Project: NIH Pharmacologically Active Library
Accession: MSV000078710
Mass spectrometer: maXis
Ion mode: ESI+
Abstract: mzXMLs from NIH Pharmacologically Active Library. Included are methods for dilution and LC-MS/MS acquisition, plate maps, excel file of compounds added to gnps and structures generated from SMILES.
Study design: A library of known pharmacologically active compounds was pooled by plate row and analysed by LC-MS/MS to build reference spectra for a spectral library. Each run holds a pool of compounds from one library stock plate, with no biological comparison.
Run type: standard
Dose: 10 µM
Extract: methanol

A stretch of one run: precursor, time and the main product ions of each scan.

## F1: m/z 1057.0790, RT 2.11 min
(136.0717, 1000)
(943.9836, 966)
(944.9963, 585)
(679.2682, 267)
(155.0859, 256)
(943.5474, 256)
(618.8279, 244)
(114.1025, 239)
(282.8984, 233)
(881.0126, 227)
(923.0266, 205)
(601.2151, 193)
(391.1841, 188)
(746.5757, 182)
(598.8018, 176)
(901.9780, 170)
(925.5074, 170)
(977.9639, 170)

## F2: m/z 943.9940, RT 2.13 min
(943.9868, 1000)
(442.9886, 270)
(510.6535, 235)
(133.9835, 230)
(652.7195, 215)
(442.4609, 210)
(451.4655, 205)
(579.8381, 195)
(934.8309, 195)
(260.1943, 190)
(452.7351, 190)
(498.9644, 185)
(901.9832, 185)
(817.0961, 180)
(217.0773, 170)
(677.9771, 165)
(865.9128, 165)
(840.5251, 145)

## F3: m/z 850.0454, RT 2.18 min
(807.9969, 1000)
(675.9833, 292)
(809.0000, 279)
(300.9361, 176)
(695.9932, 176)
(196.9796, 144)
(237.9421, 144)
(452.9467, 144)
(564.9860, 141)
(655.9733, 141)
(278.8954, 138)
(319.9406, 138)
(543.9395, 138)
(657.9418, 138)
(345.9359, 135)
(573.9961, 135)
(193.9910, 131)
(175.9865, 128)

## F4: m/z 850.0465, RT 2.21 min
(807.9990, 1000)
(675.9732, 520)
(809.0029, 468)
(776.7576, 358)
(599.9029, 301)
(503.9472, 295)
(552.9448, 283)
(439.9818, 272)
(775.7095, 266)
(268.0184, 249)
(95.0103, 243)
(677.0135, 231)
(346.9718, 225)
(767.6154, 225)
(403.9702, 220)
(469.9409, 220)
(319.9300, 214)
(245.9383, 208)

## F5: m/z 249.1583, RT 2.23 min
(136.0757, 1000)
(232.1021, 460)
(216.1399, 450)
(176.9330, 420)
(231.0905, 390)
(158.9239, 380)
(120.9524, 290)
(187.9348, 290)
(136.1392, 220)
(225.9816, 100)

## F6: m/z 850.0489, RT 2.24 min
(808.0025, 1000)
(118.0694, 182)
(543.9813, 161)
(656.9722, 155)
(206.0056, 137)
(543.9442, 137)
(563.9792, 137)
(323.9976, 131)
(175.9865, 128)
(563.9456, 128)
(319.9290, 125)
(675.9897, 125)
(347.9182, 122)
(537.5988, 122)
(559.0692, 115)
(634.7025, 115)
(583.9573, 112)
(650.6362, 112)

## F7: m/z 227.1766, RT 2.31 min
(114.0903, 1000)
(184.9752, 633)
(164.9132, 521)
(114.1152, 469)
(168.9194, 469)
(162.9079, 428)
(47.9592, 398)
(122.0691, 398)
(136.0766, 357)
(125.0669, 347)
(50.0504, 316)
(117.0595, 286)
(167.9095, 286)

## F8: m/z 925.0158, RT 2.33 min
(922.0100, 1000)
(923.0131, 283)
(789.9849, 132)
(677.9720, 87)
(565.9595, 78)
(433.9416, 38)
(678.9706, 32)
(790.9915, 32)
(454.9466, 29)
(563.9766, 29)
(431.9469, 28)
(922.1585, 26)
(321.9294, 24)
(250.9104, 23)
(566.9506, 22)
(525.9459, 22)
(925.0098, 21)
(792.0162, 21)

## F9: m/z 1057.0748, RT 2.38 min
(943.9812, 1000)
(136.0739, 669)
(537.0222, 377)
(946.0260, 298)
(447.2044, 292)
(503.0942, 292)
(142.0851, 278)
(944.9915, 278)
(542.4089, 258)
(576.8705, 258)
(593.5630, 252)
(792.6697, 252)
(746.5919, 238)
(993.9437, 232)
(229.0347, 225)
(657.9828, 225)
(925.3983, 219)
(913.9844, 199)

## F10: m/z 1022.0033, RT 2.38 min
(943.9901, 1000)
(526.4937, 500)
(790.1053, 291)
(736.0356, 276)
(132.9832, 269)
(199.1309, 261)
(188.0194, 254)
(765.1910, 254)
(945.5720, 239)
(946.0127, 239)
(901.9897, 231)
(656.7786, 224)
(655.8098, 216)
(847.9216, 209)
(982.7498, 209)
(929.6474, 202)
(944.9845, 202)
(592.7098, 194)

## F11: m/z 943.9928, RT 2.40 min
(943.9925, 1000)
(395.9893, 433)
(442.4901, 418)
(941.4449, 319)
(657.9979, 305)
(634.8729, 298)
(342.0842, 291)
(588.7623, 284)
(657.9622, 284)
(770.1262, 284)
(861.0991, 284)
(777.9782, 270)
(451.9830, 262)
(714.7386, 262)
(358.1340, 255)
(538.9008, 248)
(611.7676, 248)
(637.7396, 248)

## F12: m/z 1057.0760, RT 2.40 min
(943.9985, 1000)
(136.0730, 608)
(132.1170, 288)
(520.8231, 239)
(123.9409, 207)
(527.0097, 207)
(735.1177, 185)
(628.6347, 176)
(945.0071, 171)
(155.0858, 167)
(154.0885, 158)
(942.1657, 158)
(945.9633, 153)
(977.9447, 149)
(726.9006, 144)
(588.8009, 140)
(807.7524, 135)
(789.9703, 126)

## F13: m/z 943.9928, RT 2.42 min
(943.9832, 1000)
(146.9974, 298)
(107.9665, 283)
(701.7618, 272)
(499.8850, 267)
(150.9595, 262)
(386.0090, 246)
(595.8878, 246)
(728.8392, 230)
(887.3508, 225)
(442.7791, 215)
(605.1058, 204)
(314.2135, 199)
(571.7001, 194)
(335.8914, 188)
(656.9468, 178)
(779.9615, 178)
(884.3770, 173)

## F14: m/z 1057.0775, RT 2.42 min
(943.9854, 1000)
(136.0737, 621)
(872.0497, 255)
(385.0242, 250)
(114.1046, 218)
(133.9789, 194)
(644.6949, 194)
(800.6072, 194)
(804.7631, 190)
(944.9853, 181)
(636.7048, 167)
(426.8430, 162)
(140.0686, 157)
(594.8535, 157)
(540.8757, 148)
(995.9526, 148)
(575.1985, 139)
(695.7693, 130)

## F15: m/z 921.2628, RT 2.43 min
(789.9917, 1000)
(677.9776, 916)
(565.9536, 351)
(453.9518, 341)
(678.9772, 262)
(321.9311, 206)
(433.9439, 206)
(657.9683, 206)
(790.9951, 199)
(250.9132, 178)
(545.9523, 158)
(807.9839, 147)
(566.9443, 143)
(451.9434, 128)
(362.9275, 119)
(543.9698, 117)
(247.9293, 114)
(248.9200, 112)

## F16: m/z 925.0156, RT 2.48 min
(922.0098, 1000)
(923.0134, 309)
(789.9846, 106)
(677.9744, 100)
(565.9573, 53)
(678.9752, 47)
(657.9680, 40)
(453.9464, 30)
(790.9946, 29)
(545.9626, 25)
(451.9605, 24)
(319.9310, 22)
(329.9783, 21)
(454.9380, 20)

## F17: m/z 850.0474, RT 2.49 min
(808.0021, 1000)
(675.9769, 378)
(808.9976, 319)
(388.9945, 306)
(696.0099, 283)
(543.9634, 188)
(635.9843, 178)
(563.9667, 164)
(631.8078, 161)
(90.0163, 158)
(245.9946, 151)
(454.0023, 151)
(807.1647, 148)
(245.9384, 145)
(319.9442, 138)
(248.9062, 135)
(173.9961, 132)
(256.9650, 132)

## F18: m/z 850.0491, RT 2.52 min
(807.9957, 1000)
(675.9683, 221)
(436.9352, 214)
(655.9728, 199)
(808.9969, 184)
(808.1374, 177)
(349.9775, 170)
(610.6558, 170)
(586.9528, 162)
(112.0327, 159)
(809.9886, 159)
(466.9212, 155)
(162.0276, 151)
(293.7326, 151)
(461.9329, 148)
(565.9659, 148)
(523.9530, 144)
(224.9655, 140)

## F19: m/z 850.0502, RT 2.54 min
(808.0072, 1000)
(809.0035, 252)
(655.9880, 135)
(237.9452, 119)
(675.9811, 112)
(295.2012, 108)
(248.9125, 106)
(460.9918, 92)
(392.9456, 88)
(155.9769, 85)
(301.1295, 83)
(693.9896, 79)
(382.8169, 77)
(584.0054, 77)
(498.2932, 75)
(695.9478, 73)
(348.9803, 71)
(471.8412, 71)

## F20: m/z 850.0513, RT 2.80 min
(808.0044, 1000)
(808.9769, 172)
(186.8341, 137)
(228.9081, 137)
(567.0980, 131)
(339.9377, 128)
(485.2203, 128)
(164.9720, 125)
(471.9709, 125)
(790.9691, 125)
(679.7919, 122)
(736.3918, 122)
(321.9480, 119)
(548.0740, 119)
(417.8281, 116)
(550.8032, 116)
(479.3284, 113)
(310.9514, 110)

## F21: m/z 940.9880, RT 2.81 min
(451.4781, 1000)
(442.4745, 670)
(107.9644, 511)
(794.3794, 500)
(663.9592, 477)
(672.8870, 477)
(726.8684, 466)
(832.6612, 443)
(920.0353, 443)
(784.2305, 432)
(498.4975, 420)
(438.1841, 386)
(539.1411, 386)
(747.8483, 364)
(370.0433, 307)
(774.5235, 284)
(573.6051, 261)
(789.9875, 250)

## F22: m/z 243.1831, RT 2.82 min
(102.0909, 1000)
(123.1189, 833)
(103.0938, 672)
(124.1200, 448)
(85.9836, 297)
(93.0668, 260)
(142.1254, 255)
(225.0760, 245)
(128.1040, 240)
(184.1673, 240)
(91.0673, 234)
(138.9684, 234)
(114.0939, 219)
(61.9661, 214)
(181.1541, 198)
(129.1145, 177)
(233.0978, 177)
(101.0215, 172)

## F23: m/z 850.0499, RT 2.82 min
(807.9996, 1000)
(431.9484, 349)
(327.3128, 290)
(451.9506, 282)
(809.0005, 226)
(471.9595, 210)
(765.2350, 210)
(171.0603, 182)
(534.9026, 182)
(557.7101, 179)
(676.9669, 179)
(472.9444, 175)
(108.0223, 159)
(608.7343, 159)
(767.5161, 159)
(787.5618, 159)
(481.0906, 155)
(451.0427, 143)

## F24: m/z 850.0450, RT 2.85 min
(807.9877, 1000)
(809.0049, 395)
(564.9863, 287)
(675.9796, 257)
(563.9933, 241)
(676.9825, 238)
(656.9572, 207)
(696.0373, 195)
(808.1320, 184)
(356.0280, 180)
(563.9554, 180)
(428.3782, 169)
(173.0025, 165)
(245.9384, 157)
(598.8992, 157)
(317.9325, 149)
(319.9407, 149)
(541.8576, 149)

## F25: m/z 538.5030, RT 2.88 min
(395.4848, 1000)
(227.2250, 845)
(310.9304, 828)
(53.9010, 811)
(146.0915, 793)
(232.9216, 776)
(217.1359, 724)
(429.2065, 707)
(321.9195, 672)
(330.9778, 672)
(281.8014, 638)
(311.0743, 638)
(314.6652, 569)
(446.8466, 569)
(95.0103, 552)
(295.0337, 552)
(301.9210, 552)
(279.1315, 517)

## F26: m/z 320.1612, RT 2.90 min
(120.0579, 1000)
(224.8818, 409)
(104.8825, 396)
(57.9428, 344)
(122.0583, 344)
(143.9989, 305)
(123.1139, 292)
(148.0683, 279)
(92.0290, 260)
(111.9884, 247)
(276.0243, 227)
(239.1132, 208)
(229.1456, 201)
(197.0857, 123)
(262.0370, 117)
(120.0849, 110)
(218.0401, 91)
(120.1089, 52)

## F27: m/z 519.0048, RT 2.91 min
(215.9643, 1000)
(319.9227, 836)
(168.9840, 800)
(216.9657, 782)
(217.0126, 764)
(360.9304, 746)
(451.4991, 709)
(204.1273, 691)
(115.1508, 673)
(136.0765, 636)
(152.8557, 636)
(250.0032, 636)
(360.2576, 600)
(180.0600, 582)
(248.9124, 582)
(164.9208, 563)
(453.9680, 563)
(342.0179, 527)

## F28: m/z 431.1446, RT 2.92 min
(414.1180, 1000)
(397.1161, 768)
(429.2260, 735)
(227.0687, 718)
(396.1027, 619)
(279.0606, 580)
(350.0906, 580)
(197.0643, 503)
(181.0469, 425)
(295.0620, 425)
(333.0350, 425)
(351.0439, 398)
(335.0504, 392)
(239.0674, 376)
(225.0559, 370)
(221.0600, 365)
(265.0549, 359)
(249.0601, 354)

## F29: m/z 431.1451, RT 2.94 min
(396.1030, 1000)
(225.0510, 503)
(227.0734, 446)
(253.0497, 442)
(254.0542, 435)
(414.1198, 435)
(378.0847, 367)
(239.0695, 363)
(305.0469, 356)
(221.0617, 353)
(283.0628, 345)
(351.0455, 338)
(154.0518, 334)
(335.0495, 327)
(197.0569, 320)
(277.0507, 320)
(397.1126, 320)
(255.0658, 302)

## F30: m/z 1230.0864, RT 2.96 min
(309.0803, 1000)
(310.0776, 187)
(311.0830, 149)
(144.8673, 90)
(872.9676, 85)
(695.2659, 74)
(763.2933, 73)
(146.0748, 71)
(257.0928, 71)
(585.0742, 69)
(1096.9430, 69)
(309.0279, 67)
(756.0685, 67)
(1006.8746, 67)
(330.0806, 64)
(1190.9652, 64)
(309.2764, 62)
(540.8113, 62)

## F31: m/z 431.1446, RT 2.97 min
(255.0573, 1000)
(396.0996, 867)
(322.1125, 857)
(60.9939, 643)
(429.1613, 612)
(265.0518, 602)
(164.0352, 592)
(166.0578, 561)
(297.2361, 561)
(397.1103, 521)
(131.0828, 500)
(225.0564, 500)
(305.0520, 490)
(149.0242, 479)
(336.7931, 479)
(213.0466, 459)
(309.8891, 459)
(142.0282, 449)

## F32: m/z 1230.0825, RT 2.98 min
(309.0784, 1000)
(310.0800, 266)
(311.0837, 177)
(496.0523, 85)
(752.7336, 85)
(580.6821, 81)
(295.1774, 78)
(312.0864, 78)
(157.9844, 74)
(277.0374, 73)
(1132.3925, 71)
(327.1005, 68)
(689.4891, 66)
(248.0717, 65)
(446.1235, 65)
(454.9273, 63)
(806.6673, 63)
(285.1021, 62)

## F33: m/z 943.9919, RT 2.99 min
(309.0762, 1000)
(314.9935, 789)
(608.7487, 737)
(442.5026, 579)
(653.8079, 566)
(352.0133, 553)
(325.0480, 539)
(353.0111, 539)
(641.5198, 526)
(345.0502, 513)
(411.9417, 487)
(402.2438, 447)
(352.9138, 434)
(530.1395, 421)
(690.6911, 421)
(496.8679, 408)
(615.9789, 408)
(638.6949, 408)

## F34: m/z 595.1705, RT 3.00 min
(309.0792, 1000)
(216.1193, 376)
(223.1422, 235)
(223.0946, 231)
(262.8721, 226)
(125.9878, 222)
(311.0818, 192)
(310.0897, 188)
(331.2130, 179)
(247.0632, 175)
(517.1459, 175)
(308.2024, 171)
(333.2555, 171)
(143.0927, 167)
(229.9784, 167)
(324.2160, 167)
(382.1317, 167)
(341.2233, 162)

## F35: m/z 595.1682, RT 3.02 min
(309.0800, 1000)
(310.0829, 392)
(216.1238, 380)
(140.0238, 253)
(166.1578, 245)
(459.2760, 240)
(182.1466, 219)
(382.4587, 219)
(311.0730, 215)
(231.0179, 211)
(285.1759, 207)
(402.2040, 207)
(113.0250, 190)
(200.1094, 190)
(205.0355, 190)
(301.8829, 190)
(270.8934, 177)
(385.2508, 177)

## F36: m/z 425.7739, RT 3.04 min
(202.1062, 1000)
(184.1323, 565)
(245.1557, 306)
(145.0544, 248)
(284.1904, 219)
(285.1771, 181)
(164.9669, 166)
(271.1687, 160)
(202.0144, 157)
(123.1155, 155)
(143.0954, 155)
(239.0425, 149)
(128.1056, 143)
(169.0928, 140)
(135.0061, 137)
(313.2088, 134)
(285.6972, 131)
(197.1166, 125)

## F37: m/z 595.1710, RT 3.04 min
(309.0797, 1000)
(311.0740, 185)
(187.0219, 165)
(438.0177, 162)
(425.7828, 153)
(170.9952, 136)
(281.0102, 133)
(295.1978, 133)
(310.0777, 127)
(174.0486, 121)
(309.0242, 118)
(229.9694, 116)
(125.0202, 107)
(584.9487, 98)
(205.0241, 95)
(176.8854, 87)
(343.2596, 81)
(82.9545, 78)

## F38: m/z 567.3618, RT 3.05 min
(485.2725, 1000)
(567.3671, 922)
(228.1260, 620)
(202.1087, 591)
(123.1159, 556)
(152.9493, 528)
(284.1852, 338)
(309.0884, 338)
(468.3675, 331)
(218.9640, 317)
(162.0783, 303)
(302.1943, 296)
(320.9312, 296)
(472.9791, 289)
(168.9660, 282)
(378.9405, 282)
(297.2394, 253)
(429.0705, 253)

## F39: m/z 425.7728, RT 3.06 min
(123.1175, 1000)
(202.1068, 957)
(284.1902, 396)
(389.7994, 338)
(184.1317, 309)
(150.1048, 280)
(162.0782, 280)
(124.1226, 275)
(326.2188, 275)
(166.1557, 261)
(125.9878, 251)
(245.1499, 246)
(300.1907, 246)
(185.0482, 242)
(361.1800, 242)
(146.0530, 237)
(98.0983, 232)
(143.0951, 232)

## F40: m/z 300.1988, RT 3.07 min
(202.1089, 1000)
(145.0518, 520)
(123.1163, 508)
(99.0448, 504)
(173.0689, 428)
(128.1100, 377)
(216.1227, 325)
(169.1652, 226)
(115.0367, 222)
(102.0938, 218)
(176.0935, 218)
(116.0431, 210)
(110.0966, 206)
(162.0782, 202)
(158.0523, 194)
(169.1004, 194)
(203.1138, 190)
(279.9567, 190)

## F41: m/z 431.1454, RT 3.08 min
(255.0648, 1000)
(154.0498, 676)
(396.1100, 601)
(227.0689, 583)
(199.0745, 289)
(228.0732, 264)
(307.0579, 258)
(98.0606, 238)
(279.0685, 233)
(225.0521, 223)
(253.0484, 207)
(397.1057, 186)
(237.0569, 182)
(254.0525, 182)
(226.0596, 178)
(323.0473, 176)
(243.0689, 171)
(333.0400, 165)

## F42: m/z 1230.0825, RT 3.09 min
(309.0793, 1000)
(310.0801, 195)
(311.0743, 115)
(312.0683, 64)
(156.9577, 61)
(218.1017, 47)
(144.8815, 45)
(354.7857, 44)
(307.2456, 42)
(313.0712, 42)
(763.8475, 42)
(592.7286, 41)
(728.3766, 40)
(228.7424, 39)
(310.1200, 38)
(479.7901, 38)
(762.0498, 38)
(143.0343, 37)

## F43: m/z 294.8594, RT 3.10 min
(202.1090, 1000)
(123.1186, 629)
(126.0503, 525)
(247.1177, 500)
(145.0496, 407)
(206.0769, 352)
(143.0976, 340)
(99.0437, 327)
(169.0956, 296)
(179.0545, 290)
(101.0194, 278)
(160.0649, 278)
(164.1166, 278)
(102.0927, 271)
(231.0964, 271)
(162.0796, 265)
(159.0643, 259)
(209.1252, 259)

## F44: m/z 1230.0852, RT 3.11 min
(309.0792, 1000)
(310.0834, 173)
(311.0746, 163)
(220.1996, 46)
(309.2031, 45)
(330.9486, 42)
(313.0722, 40)
(480.9025, 40)
(872.9672, 38)
(247.0537, 38)
(309.0310, 37)
(751.0192, 36)
(155.9172, 35)
(303.2953, 34)
(715.0364, 34)
(222.0256, 34)
(311.7133, 34)
(447.0357, 34)

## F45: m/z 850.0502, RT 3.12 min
(807.9979, 1000)
(543.9702, 214)
(808.9902, 183)
(460.9963, 180)
(808.0557, 171)
(164.9208, 160)
(359.9617, 155)
(389.9369, 146)
(567.9844, 146)
(277.0404, 141)
(583.9474, 141)
(327.2297, 138)
(563.9691, 138)
(258.9627, 135)
(618.6293, 132)
(256.9106, 129)
(309.0776, 121)
(111.9757, 118)

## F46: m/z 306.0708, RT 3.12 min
(110.0132, 1000)
(125.0189, 970)
(110.9768, 503)
(159.0006, 461)
(170.9973, 450)
(128.9881, 432)
(102.0234, 408)
(140.0240, 408)
(95.0083, 373)
(149.0240, 361)
(134.0222, 355)
(99.0527, 331)
(117.0158, 331)
(158.0243, 325)
(140.9834, 320)
(179.9531, 320)
(50.9570, 314)
(112.1021, 314)

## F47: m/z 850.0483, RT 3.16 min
(807.9974, 1000)
(451.9352, 312)
(332.9651, 279)
(808.9822, 279)
(459.5535, 264)
(589.9948, 260)
(676.9878, 260)
(237.9422, 245)
(245.9290, 245)
(329.9539, 240)
(463.2087, 231)
(604.9298, 231)
(293.0338, 221)
(460.9796, 221)
(766.0283, 221)
(227.9187, 212)
(566.9324, 212)
(587.4498, 202)

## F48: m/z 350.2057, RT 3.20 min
(123.1168, 1000)
(145.0516, 700)
(99.0459, 560)
(143.0901, 393)
(250.1480, 393)
(156.0962, 367)
(162.0771, 360)
(159.0610, 353)
(102.0951, 333)
(109.9108, 327)
(294.0020, 320)
(202.1501, 313)
(115.0718, 300)
(159.0687, 300)
(202.1097, 287)
(115.0398, 280)
(214.9214, 273)
(144.0634, 267)

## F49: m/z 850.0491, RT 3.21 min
(807.9984, 1000)
(808.9946, 301)
(807.6053, 230)
(655.9777, 199)
(155.0040, 196)
(675.9782, 196)
(429.1239, 176)
(236.9606, 162)
(392.9376, 155)
(471.9751, 152)
(641.2880, 152)
(165.9371, 149)
(504.9618, 139)
(234.9123, 135)
(257.9741, 135)
(543.9534, 135)
(574.1152, 135)
(432.9378, 132)

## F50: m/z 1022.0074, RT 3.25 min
(943.9929, 1000)
(519.5112, 307)
(881.9338, 251)
(337.9005, 245)
(516.5305, 245)
(647.9431, 245)
(980.3111, 245)
(854.6690, 227)
(930.2234, 221)
(475.0371, 209)
(854.8145, 203)
(748.0441, 196)
(581.6940, 184)
(945.0038, 184)
(418.8213, 172)
(768.6354, 166)
(183.1148, 153)
(806.3614, 153)

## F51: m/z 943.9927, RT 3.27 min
(944.0061, 1000)
(357.9080, 487)
(107.9623, 479)
(593.0536, 461)
(318.8592, 419)
(369.0523, 419)
(479.1845, 419)
(373.1586, 393)
(449.1846, 367)
(843.9790, 367)
(354.9246, 359)
(449.0159, 350)
(329.9899, 342)
(476.8738, 342)
(315.1772, 333)
(627.4426, 333)
(405.9647, 325)
(770.9659, 325)

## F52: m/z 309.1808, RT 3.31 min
(120.0579, 1000)
(122.0536, 678)
(145.0496, 619)
(202.1072, 604)
(115.0364, 436)
(159.0663, 416)
(123.1187, 401)
(216.1210, 386)
(124.1191, 287)
(146.0667, 257)
(146.8503, 252)
(102.0927, 243)
(121.0609, 243)
(154.9471, 223)
(225.0491, 218)
(263.1143, 218)
(99.0458, 213)
(141.0384, 213)

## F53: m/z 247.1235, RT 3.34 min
(247.1229, 1000)
(232.0992, 660)
(231.0913, 513)
(233.1010, 141)
(204.0787, 93)
(205.0890, 83)
(245.1039, 63)
(206.2199, 50)
(50.0701, 47)
(107.0088, 43)
(65.8996, 43)
(228.2010, 41)
(169.1523, 40)
(136.1276, 37)
(204.8303, 36)
(230.8636, 36)
(103.0096, 36)
(100.0755, 35)

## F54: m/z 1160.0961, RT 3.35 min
(239.0878, 1000)
(240.0882, 245)
(301.2020, 104)
(181.0468, 102)
(241.0679, 88)
(121.9987, 86)
(242.1388, 84)
(70.9699, 80)
(338.1530, 80)
(827.0709, 80)
(302.2149, 76)
(485.2947, 76)
(874.9436, 76)
(812.9819, 75)
(241.0787, 73)
(305.1179, 71)
(133.0038, 67)
(107.9664, 63)

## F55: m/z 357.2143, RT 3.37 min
(216.1187, 1000)
(143.0950, 316)
(202.1053, 300)
(210.1166, 280)
(99.0456, 268)
(324.2170, 240)
(115.0378, 216)
(102.0865, 208)
(342.9829, 208)
(346.8790, 208)
(123.1161, 204)
(156.1105, 204)
(127.0333, 200)
(255.1336, 184)
(124.1182, 180)
(159.0616, 180)
(332.1047, 180)
(108.0947, 172)

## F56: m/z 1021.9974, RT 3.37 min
(943.9894, 1000)
(817.1470, 379)
(442.0798, 365)
(448.9315, 365)
(589.7913, 365)
(945.0065, 310)
(553.7639, 303)
(879.8604, 297)
(840.7383, 283)
(699.1699, 276)
(739.2895, 276)
(1011.8373, 248)
(1002.9302, 234)
(561.0237, 228)
(662.8774, 228)
(722.1005, 221)
(943.4490, 221)
(518.7811, 200)

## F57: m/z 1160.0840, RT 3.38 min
(239.0890, 1000)
(239.1655, 340)
(712.7127, 340)
(663.3849, 333)
(203.0255, 306)
(240.9664, 286)
(240.1176, 272)
(517.8522, 272)
(241.0692, 265)
(519.4296, 265)
(625.4948, 265)
(784.8381, 265)
(193.0468, 259)
(241.0993, 245)
(943.9965, 245)
(133.9765, 238)
(240.0775, 238)
(516.9105, 238)

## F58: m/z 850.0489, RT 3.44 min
(808.0021, 1000)
(808.9929, 372)
(543.9523, 249)
(614.1232, 175)
(696.0212, 172)
(284.1215, 165)
(523.9894, 165)
(441.0260, 161)
(358.2508, 158)
(571.9999, 154)
(430.9524, 151)
(676.9823, 151)
(349.8923, 147)
(230.9211, 140)
(694.0221, 140)
(746.6243, 140)
(217.1007, 137)
(327.9864, 137)

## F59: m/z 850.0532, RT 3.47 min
(807.9952, 1000)
(241.0375, 227)
(516.0919, 183)
(809.0205, 183)
(158.9690, 177)
(136.0742, 173)
(389.0336, 173)
(215.0994, 157)
(91.8725, 140)
(482.9956, 140)
(563.9835, 140)
(149.9561, 137)
(154.0861, 137)
(483.0438, 137)
(144.0108, 133)
(829.2016, 133)
(107.9685, 130)
(115.0398, 130)

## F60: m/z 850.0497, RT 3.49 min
(807.9938, 1000)
(809.0056, 298)
(563.9553, 257)
(676.9843, 194)
(329.0506, 163)
(502.2062, 141)
(392.9377, 138)
(424.9740, 138)
(806.4578, 138)
(324.9728, 135)
(766.1051, 135)
(808.4203, 129)
(175.9918, 125)
(523.9758, 125)
(382.8636, 122)
(543.9211, 122)
(517.5490, 119)
(320.9204, 116)
